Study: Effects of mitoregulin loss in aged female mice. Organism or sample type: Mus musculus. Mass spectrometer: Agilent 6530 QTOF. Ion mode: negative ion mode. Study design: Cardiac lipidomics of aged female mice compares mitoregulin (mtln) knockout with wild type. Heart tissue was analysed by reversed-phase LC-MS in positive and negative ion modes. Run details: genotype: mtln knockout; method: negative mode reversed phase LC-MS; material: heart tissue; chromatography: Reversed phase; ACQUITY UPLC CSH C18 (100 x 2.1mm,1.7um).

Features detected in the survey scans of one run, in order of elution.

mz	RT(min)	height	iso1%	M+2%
629.4	0.83	4.0e2	-	-
157.0	0.83	4.0e2	-	-
490.2	0.83	3.1e2	-	-
249.1	0.86	5.2e2	-	-
187.0	0.86	4.7e2	-	-
137.0	0.86	4.3e2	-	-
387.2	0.87	4.4e2	-	-
214.1	0.88	4.6e2	-	-
228.2	0.90	2.9e2	-	-
424.2	1.01	2.7e2	-	-
150.0	1.02	2.4e2	-	-
159.0	1.08	3.0e2	-	-
516.1	1.11	4.0e2	-	-
173.1	1.12	4.6e2	-	-
299.1	1.12	3.4e2	-	-
193.1	1.12	3.3e2	-	-
164.0	1.12	2.8e2	-	-
424.2	1.13	4.5e2	-	-
187.1	1.14	4.9e2	-	-
282.2	1.14	2.7e2	-	-
340.1	1.15	4.8e2	-	-
310.2	1.15	4.0e2	-	-
214.1	1.15	3.8e2	-	-
228.2	1.15	3.3e2	-	-
125.0	1.16	4.0e2	-	-
215.0	1.16	3.6e2	-	-
295.1	1.18	4.3e2	-	-
253.1	1.18	3.5e2	-	-
503.2	1.18	3.3e2	-	-
223.1	1.19	3.0e2	-	-
241.1	1.19	2.7e2	-	-
462.2	1.19	2.4e2	-	-
377.3	1.21	5.5e2	-	-
513.2	1.21	4.7e2	-	-
235.2	1.21	3.8e2	-	-
360.2	1.21	3.3e2	-	-
363.1	1.22	2.4e2	-	-
239.1	1.24	4.1e2	-	-
421.2	1.24	2.7e2	-	-
453.3	1.25	3.5e2	-	-
